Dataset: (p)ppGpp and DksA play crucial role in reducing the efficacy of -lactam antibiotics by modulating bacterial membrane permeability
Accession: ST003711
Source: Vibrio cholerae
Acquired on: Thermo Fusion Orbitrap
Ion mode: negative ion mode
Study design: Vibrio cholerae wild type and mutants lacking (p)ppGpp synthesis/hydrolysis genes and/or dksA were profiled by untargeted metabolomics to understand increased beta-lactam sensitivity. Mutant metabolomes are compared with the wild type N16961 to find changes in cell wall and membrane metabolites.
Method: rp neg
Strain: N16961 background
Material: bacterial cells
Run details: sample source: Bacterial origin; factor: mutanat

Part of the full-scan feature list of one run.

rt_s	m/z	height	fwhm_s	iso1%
714	148.9496	1.8e4	36	-
714	825.4704	1.7e4	39	48
714	434.8722	1.7e4	18	-
714	164.8361	1.5e4	20	-
714	799.4869	1.3e4	16	-
714	215.8686	1.2e4	16	-
714	899.5066	1.2e4	23	65
714	167.9317	1.2e4	25	-
714	233.8612	1.0e4	20	-
714	486.8821	9.3e3	16	-
714	881.4778	7.0e3	9	-
714	519.8497	6.9e3	14	-
716	871.4755	3.1e4	20	-
716	469.2842	2.8e4	16	-
716	873.4910	2.1e4	23	49
716	362.8727	1.8e4	18	-
716	170.8708	1.4e4	25	-
716	144.9039	1.3e4	23	-
716	296.8824	1.0e4	12	-
716	235.8582	9.5e3	16	-
716	205.8397	9.4e3	21	-
716	119.9074	9.1e3	25	-
716	418.8946	9.1e3	18	-
716	797.4386	9.1e3	21	-
716	320.8489	8.8e3	9	-
716	126.8809	7.8e3	25	-
716	322.8871	7.5e3	30	-
716	813.4693	6.8e3	12	-
716	386.8395	6.4e3	14	-
716	156.8954	6.0e3	9	-
718	570.8471	2.4e4	20	-
718	502.8597	2.3e4	14	-
718	182.8588	2.2e4	18	-
718	356.9241	2.1e4	30	-
718	430.8605	1.9e4	20	-
718	140.8678	1.8e4	16	-
718	234.9119	1.7e4	32	-
718	328.8807	1.7e4	23	-
718	638.8346	1.5e4	23	-
718	216.9372	1.4e4	32	-
718	110.9428	1.3e4	36	-
718	302.8994	1.2e4	28	-
718	330.8776	1.1e4	18	-
718	279.8668	9.4e3	7	-
718	154.8984	8.9e3	21	-
718	396.8682	8.8e3	23	-
718	388.8747	8.5e3	25	-
718	318.8519	8.3e3	14	-
718	286.9700	8.1e3	27	-
718	311.8757	7.1e3	18	-
718	280.9051	6.1e3	11	-
718	450.2630	6.0e3	21	-
719	138.8690	2.9e4	16	-
719	389.8919	2.9e4	21	-
719	181.9174	2.5e4	30	-
719	138.8708	2.4e4	16	-
719	457.8794	2.2e4	20	-
719	436.8772	2.0e4	36	-
719	525.8666	2.0e4	21	-
719	182.8609	1.7e4	18	-
719	199.8491	1.7e4	20	-
719	202.9184	1.6e4	34	-
719	498.8478	1.5e4	23	-
719	184.8579	1.4e4	12	-
719	92.9278	1.2e4	60	-
719	406.8812	1.1e4	25	-
719	338.8940	1.1e4	23	-
719	201.8481	1.1e4	14	-
719	706.8220	1.0e4	18	-
719	114.9897	9.6e3	52	-
719	319.8896	9.3e3	21	-
719	432.8573	7.8e3	14	-
719	290.9342	7.7e3	29	-
719	396.1465	6.7e3	12	-
719	192.8896	6.4e3	28	-
719	255.8223	6.4e3	12	-
719	398.8651	5.8e3	18	-
719	114.9385	5.4e3	20	-
721	368.8899	3.6e4	35	-
721	576.8640	3.0e4	27	-
721	208.9365	3.0e4	30	-
721	305.9268	1.7e4	25	-
721	190.8908	1.5e4	25	-
721	321.2107	1.3e4	14	-
721	571.2446	1.2e4	28	-
721	276.9240	1.1e4	34	-
721	268.9072	1.0e4	32	-
721	146.9009	1.0e4	21	-
721	256.8814	9.1e3	20	-
721	163.8973	8.9e3	30	-
721	634.8227	8.7e3	25	-
721	290.8736	8.4e3	20	-
721	284.9249	8.3e3	34	-
721	464.8556	7.5e3	27	-
721	258.8784	6.9e3	32	-
721	447.8505	6.5e3	18	-
721	441.9019	6.4e3	18	-
721	388.8365	5.9e3	9	-
723	156.9296	2.3e4	36	-
723	200.9196	2.2e4	34	-
